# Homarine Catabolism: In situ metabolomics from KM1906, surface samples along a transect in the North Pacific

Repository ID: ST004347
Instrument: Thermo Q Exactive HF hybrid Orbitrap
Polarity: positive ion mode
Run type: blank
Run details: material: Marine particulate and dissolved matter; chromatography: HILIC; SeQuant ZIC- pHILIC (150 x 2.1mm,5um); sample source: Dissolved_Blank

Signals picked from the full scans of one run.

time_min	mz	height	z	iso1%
11.73	279.903	4.0e4	-	-
11.73	294.877	1.7e4	-	-
11.73	536.781	1.6e4	-	-
11.73	378.905	1.6e4	-	-
11.73	468.942	1.4e4	-	-
11.74	166.064	1.7e4	-	-
11.74	227.201	1.5e4	-	-
11.76	80.948	2.1e4	-	-
11.76	252.046	2.0e4	-	-
11.76	253.946	1.8e4	-	-
11.76	102.067	1.7e4	-	-
11.76	360.324	1.6e4	-	-
11.76	139.075	1.5e4	-	-
11.76	212.055	1.5e4	-	-
11.77	479.864	2.7e4	-	-
11.77	76.040	2.7e4	-	-
11.77	360.852	2.1e4	-	-
11.77	393.958	1.6e4	-	-
11.77	480.862	1.6e4	-	-
11.79	416.847	6.8e4	-	-
11.79	552.871	4.1e4	-	-
11.79	438.829	3.8e4	-	-
11.79	353.906	3.6e4	-	-
11.79	358.877	2.4e4	-	-
11.79	354.939	2.3e4	-	-
11.79	246.099	1.6e4	-	-
11.81	105.043	6.7e4	-	-
11.81	180.044	6.4e4	-	-
11.81	294.972	4.6e4	-	-
11.81	179.064	2.0e4	-	-
11.81	356.279	1.7e4	-	-
11.81	186.952	1.6e4	-	-
11.81	115.050	1.5e4	-	-
11.81	140.126	1.5e4	-	-
11.82	75.094	1.8e4	-	-
11.84	140.021	2.1e4	-	-
11.84	553.871	1.8e4	-	-
11.85	239.970	1.8e4	-	-
11.85	436.342	1.7e4	-	-
11.87	278.995	2.9e4	-	-
11.87	300.977	2.7e4	-	-
11.87	185.154	1.7e4	-	-
11.87	234.134	1.6e4	-	-
11.87	379.862	1.6e4	-	-
11.87	117.102	1.5e4	-	-
11.88	301.884	1.8e4	-	-
11.88	140.107	1.8e4	-	-
11.90	172.097	1.6e4	-	-
11.91	203.114	5.9e4	-	-
11.91	148.060	3.9e4	-	-
11.91	84.045	1.7e4	-	-
11.91	66.035	1.5e4	-	-
11.93	375.887	2.3e4	-	-
11.93	380.859	1.7e4	-	-
11.93	159.065	1.5e4	-	-
11.95	220.925	2.5e4	-	-
11.96	399.891	5.7e4	-	-
11.96	316.954	1.9e4	-	-
11.96	460.854	1.9e4	-	-
11.96	288.290	1.8e4	-	-
11.96	166.050	1.6e4	-	-
11.96	360.180	1.5e4	-	-
11.96	304.175	1.5e4	-	-
11.99	60.058	5.8e4	-	-
11.99	183.975	1.8e4	-	-
12.01	176.103	1.9e4	-	-
12.01	652.830	1.6e4	-	-
12.02	227.264	1.5e4	-	-
12.02	130.134	1.5e4	-	-
12.04	93.070	1.8e4	-	-
12.04	299.943	1.7e4	-	-
12.06	210.040	2.5e4	-	-
12.06	381.298	1.5e4	-	-
12.06	139.075	1.5e4	-	-
12.07	275.928	3.8e4	-	-
12.07	321.914	1.6e4	-	-
12.07	109.076	1.6e4	-	-
12.07	161.065	1.5e4	-	-
12.09	315.920	3.1e4	-	-
12.09	304.899	2.0e4	-	-
12.09	219.936	1.9e4	-	-
12.09	261.952	1.8e4	-	-
12.09	364.867	1.6e4	-	-
12.10	478.865	7.5e4	-	-
12.10	140.959	6.5e4	-	-
12.10	110.060	1.7e4	-	-
12.12	77.039	2.9e4	-	-
12.12	204.930	1.9e4	-	-
12.12	313.984	1.8e4	-	-
12.12	314.886	1.5e4	-	-
12.13	378.862	5.5e4	-	-
12.13	234.918	5.5e4	-	-
12.13	280.900	3.4e4	-	-
12.13	134.045	2.0e4	-	-
12.13	105.070	1.6e4	-	-
12.13	470.938	1.6e4	-	-
12.15	168.946	6.4e4	-	-
12.15	240.918	6.2e4	-	-
12.15	401.887	5.3e4	-	-
12.15	162.929	4.7e4	-	-
12.15	125.038	2.6e4	-	-
12.15	183.047	2.3e4	-	-
12.15	124.041	1.9e4	-	-
12.16	476.891	1.8e4	-	-
12.18	139.988	1.6e4	-	-
12.18	113.096	1.6e4	-	-
12.20	300.885	8.7e4	-	-
12.20	96.958	4.3e4	-	-
12.20	274.894	2.3e4	-	-
12.20	142.948	1.6e4	-	-
12.20	202.933	1.5e4	-	-
12.20	186.944	1.5e4	-	-
12.21	144.927	6.8e4	-	-
12.21	322.910	5.2e4	-	-
12.21	202.922	4.1e4	-	-
12.21	398.913	2.7e4	-	-
12.21	322.867	2.2e4	-	-
12.21	92.071	1.9e4	-	-
12.21	378.905	1.6e4	-	-
12.21	393.958	1.6e4	-	-
12.21	374.853	1.5e4	-	-
12.23	124.041	1.9e4	-	-
12.24	122.006	3.0e4	-	-
12.24	106.972	1.7e4	-	-
12.24	452.881	1.7e4	-	-
12.27	382.877	5.3e4	-	-
12.27	161.128	2.7e4	-	-
12.27	136.950	2.0e4	-	-
12.27	90.055	1.6e4	-	-
12.29	209.022	3.8e4	-	-
12.29	422.869	2.5e4	-	-
12.29	140.107	1.8e4	-	-
12.29	358.201	1.6e4	-	-
12.29	169.086	1.5e4	-	-
12.31	252.046	1.7e4	-	-
12.32	212.212	1.7e4	-	-
12.32	66.035	1.6e4	-	-
12.35	136.076	1.5e4	-	-
12.37	228.997	4.4e4	-	-
12.37	264.007	2.3e4	-	-
12.38	227.015	2.7e4	-	-
12.38	114.043	1.7e4	-	-
12.38	105.070	1.5e4	-	-
12.40	142.038	5.6e4	-	-
12.40	162.998	2.5e4	-	-
12.40	184.980	2.0e4	-	-
12.40	224.014	2.0e4	-	-
12.40	147.080	1.6e4	-	-
12.40	101.079	1.6e4	-	-
12.43	400.222	5.0e4	-	-
12.43	311.057	4.7e4	-	-
12.43	208.049	2.8e4	-	-
12.43	433.103	2.5e4	-	-
12.43	462.124	2.4e4	-	-
12.43	227.081	1.8e4	-	-
12.43	122.027	1.5e4	-	-
12.43	450.168	1.5e4	-	-
12.45	212.045	2.7e4	-	-
12.45	520.176	2.6e4	-	-
12.45	370.184	2.4e4	-	-
12.45	455.123	2.3e4	-	-
12.45	396.395	2.3e4	-	-
12.45	226.047	2.1e4	-	-
12.45	477.104	2.1e4	-	-
12.45	100.040	1.9e4	-	-
12.45	418.160	1.9e4	-	-
12.45	172.097	1.5e4	-	-
12.45	191.111	1.5e4	-	-
12.46	543.162	5.6e4	-	-
12.46	726.346	4.2e4	-	-
12.46	375.139	4.0e4	-	-
12.46	515.163	3.6e4	-	-
12.46	333.038	3.4e4	-	-
12.46	243.059	3.3e4	-	-
12.46	202.032	2.6e4	-	-
12.46	265.041	2.5e4	-	-
12.46	227.261	2.0e4	-	-
12.46	481.120	1.8e4	-	-
12.46	420.332	1.6e4	-	-
12.46	209.154	1.6e4	-	-
12.46	176.093	1.6e4	-	-
12.46	435.104	1.5e4	-	-
12.48	588.234	6.9e4	-	-
12.48	260.055	3.4e4	-	-
12.48	398.124	3.2e4	-	-
12.48	649.108	2.9e4	-	-
12.48	361.028	2.2e4	-	-
12.48	121.101	1.9e4	-	-
12.48	537.145	1.8e4	-	-
12.48	102.046	1.6e4	-	-
12.48	665.213	1.6e4	-	-
12.49	730.299	4.7e4	-	-
12.49	77.039	3.1e4	-	-
12.49	527.187	2.3e4	-	-
12.49	755.043	2.1e4	-	-
12.51	374.195	4.4e4	-	-
12.51	337.153	4.1e4	-	-
12.51	89.042	2.6e4	-	-
12.51	570.147	2.4e4	-	-
12.51	815.284	1.9e4	-	-
12.51	392.116	1.8e4	-	-
12.51	673.096	1.8e4	-	-
12.51	188.128	1.7e4	-	-
12.51	227.201	1.5e4	-	-
12.52	544.214	7.8e4	-	-
12.52	565.138	1.8e4	-	-
12.54	543.211	1.6e4	-	-
12.54	140.107	1.6e4	-	-
12.55	434.137	4.8e4	-	-
12.55	593.133	3.0e4	-	-
12.55	548.164	2.4e4	-	-
12.55	495.116	2.1e4	-	-
12.55	460.125	2.1e4	-	-
12.55	181.011	1.9e4	-	-
12.55	166.050	1.5e4	-	-
12.55	256.165	1.5e4	-	-
12.57	190.057	4.9e4	-	-
12.57	141.113	4.5e4	-	-
12.57	268.250	3.0e4	-	-
12.57	215.988	2.0e4	-	-
12.59	172.024	3.7e4	-	-
12.59	258.021	3.0e4	-	-
12.59	293.030	1.8e4	-	-
12.59	236.039	1.8e4	-	-
12.59	288.290	1.6e4	-	-
12.60	238.976	6.8e4	-	-
12.60	278.969	1.8e4	-	-
12.60	368.097	1.5e4	-	-
12.60	116.082	1.5e4	-	-
12.60	72.045	1.4e4	-	-
12.62	483.110	5.7e4	-	-
12.62	232.968	2.1e4	-	-
12.62	545.111	2.0e4	-	-
12.62	166.064	1.7e4	-	-
12.62	249.185	1.5e4	-	-
12.62	97.051	1.4e4	-	-
12.63	153.077	1.9e4	-	-
12.63	252.046	1.8e4	-	-
12.63	360.324	1.6e4	-	-
12.63	108.045	1.5e4	-	-
12.65	174.113	1.6e4	-	-
12.68	280.900	2.8e4	-	-
12.68	156.991	1.7e4	-	-
12.68	209.154	1.6e4	-	-
12.69	78.956	3.3e4	-	-
12.69	75.094	1.9e4	-	-
12.71	162.929	6.0e4	-	-
12.71	77.039	3.2e4	-	-
12.71	353.906	2.3e4	-	-
12.71	170.154	1.7e4	-	-
12.71	212.055	1.5e4	-	-
12.73	314.147	1.9e4	-	-
12.73	139.050	1.7e4	-	-
12.74	181.011	3.2e4	-	-
12.74	374.853	1.7e4	-	-
12.74	362.929	1.6e4	-	-
12.76	234.918	7.2e4	-	-
12.76	438.829	2.0e4	-	-
12.76	480.862	2.0e4	-	-
12.76	298.909	1.9e4	-	-
12.76	175.054	1.6e4	-	-
12.76	158.096	1.4e4	-	-
12.77	416.847	3.3e4	-	-
12.80	356.880	9.0e4	-	-
12.80	147.080	1.6e4	-	-
12.82	240.918	6.0e4	-	-
12.82	378.862	4.5e4	-	-
12.82	318.896	2.2e4	-	-
12.82	300.977	1.9e4	-	-
12.82	380.858	1.8e4	-	-
12.82	197.154	1.6e4	-	-
12.82	159.065	1.5e4	-	-
12.84	300.885	8.0e4	-	-
12.84	401.887	6.3e4	-	-
12.84	338.870	3.4e4	-	-
12.84	477.869	2.1e4	-	-
12.84	322.867	1.8e4	-	-
12.84	301.884	1.6e4	-	-
12.84	358.201	1.5e4	-	-
12.85	140.959	7.2e4	-	-
12.85	202.922	7.2e4	-	-
12.85	382.877	6.6e4	-	-
12.85	122.006	3.3e4	-	-
12.85	357.880	2.2e4	-	-
12.85	294.877	1.9e4	-	-
12.85	202.180	1.5e4	-	-
12.87	144.927	8.3e4	-	-
12.88	268.893	2.2e4	-	-
12.88	202.933	1.8e4	-	-
12.88	124.041	1.7e4	-	-
12.88	186.952	1.5e4	-	-
12.90	117.102	1.6e4	-	-
12.91	478.865	7.1e4	-	-
12.91	198.149	1.9e4	-	-
12.91	375.887	1.8e4	-	-
12.91	220.932	1.6e4	-	-
12.91	140.107	1.5e4	-	-
12.95	274.894	2.2e4	-	-
12.95	553.871	1.5e4	-	-
12.95	197.154	1.4e4	-	-
12.98	96.958	5.3e4	-	-
12.98	574.853	1.7e4	-	-
12.98	296.918	1.6e4	-	-
12.98	101.079	1.6e4	-	-
12.99	315.920	3.0e4	-	-
12.99	219.936	1.6e4	-	-
12.99	436.342	1.5e4	-	-
12.99	284.295	1.5e4	-	-
13.04	227.259	1.7e4	-	-
13.07	203.956	4.1e4	-	-
13.07	279.903	3.4e4	-	-
13.07	556.842	2.5e4	-	-
13.07	178.993	2.5e4	-	-
13.07	72.045	2.0e4	-	-
13.07	106.066	2.0e4	-	-
13.07	369.135	1.5e4	-	-
13.07	106.053	1.5e4	-	-
13.09	107.061	2.0e4	-	-
13.09	383.877	1.9e4	-	-
13.09	452.881	1.8e4	-	-
13.09	169.086	1.7e4	-	-
13.09	144.081	1.6e4	-	-
13.10	423.904	1.6e4	-	-
13.10	170.154	1.5e4	-	-
13.12	73.040	2.1e4	-	-
13.12	274.931	1.6e4	-	-
13.14	191.988	5.8e4	-	-
13.14	77.039	3.2e4	-	-
13.14	136.950	2.3e4	-	-
13.14	86.097	1.7e4	-	-
13.14	213.970	1.5e4	-	-
13.15	121.101	1.7e4	-	-
13.15	140.143	1.6e4	-	-
13.17	596.878	1.6e4	-	-
13.17	136.076	1.5e4	-	-
13.17	158.096	1.4e4	-	-
13.20	168.946	8.6e4	-	-
13.20	356.280	1.8e4	-	-
13.20	316.954	1.6e4	-	-
13.20	165.068	1.4e4	-	-
13.21	358.877	1.8e4	-	-
13.21	185.154	1.5e4	-	-
13.26	315.301	1.7e4	-	-
13.26	227.201	1.6e4	-	-
13.26	358.201	1.6e4	-	-
13.26	211.169	1.5e4	-	-
13.26	404.859	1.5e4	-	-
13.28	323.910	1.8e4	-	-
13.28	416.861	1.7e4	-	-
13.29	440.906	1.8e4	-	-
13.29	202.144	1.5e4	-	-
13.33	60.058	5.4e4	-	-
13.33	210.196	1.7e4	-	-
13.33	170.118	1.5e4	-	-
13.34	218.009	2.0e4	-	-
13.34	142.996	1.8e4	-	-
13.34	158.118	1.5e4	-	-
13.36	274.910	2.2e4	-	-
13.36	106.972	1.9e4	-	-
13.36	278.995	1.8e4	-	-
13.37	222.964	4.2e4	-	-
13.37	304.899	3.1e4	-	-
13.37	124.042	2.0e4	-	-
13.37	140.021	2.0e4	-	-
13.37	480.862	1.8e4	-	-
13.37	547.915	1.6e4	-	-
13.42	200.982	5.5e4	-	-
13.42	460.854	1.7e4	-	-
13.42	209.154	1.4e4	-	-
13.45	244.946	2.1e4	-	-
13.47	115.050	1.5e4	-	-
13.48	139.075	1.7e4	-	-
13.50	397.916	4.2e4	-	-
13.50	457.880	2.1e4	-	-
13.50	186.944	2.1e4	-	-
13.51	220.925	3.7e4	-	-
13.51	321.914	2.3e4	-	-
13.51	296.918	1.6e4	-	-
13.51	363.002	1.5e4	-	-
13.53	395.920	4.6e4	-	-
13.53	392.960	3.0e4	-	-
13.55	399.891	5.8e4	-	-
13.55	422.869	4.1e4	-	-
13.55	482.836	2.4e4	-	-
13.55	367.957	1.7e4	-	-
13.55	288.289	1.7e4	-	-
13.55	364.867	1.5e4	-	-
13.56	322.910	8.0e4	-	-
13.56	476.891	2.5e4	-	-
13.56	582.839	2.1e4	-	-
13.56	124.041	1.6e4	-	-
13.56	518.901	1.5e4	-	-
13.58	120.972	2.0e4	-	-
13.58	129.957	1.5e4	-	-
13.59	402.884	3.8e4	-	-
13.59	479.864	2.9e4	-	-
13.59	344.892	2.2e4	-	-
13.59	504.861	1.7e4	-	-
13.59	423.903	1.6e4	-	-
13.61	398.913	2.8e4	-	-
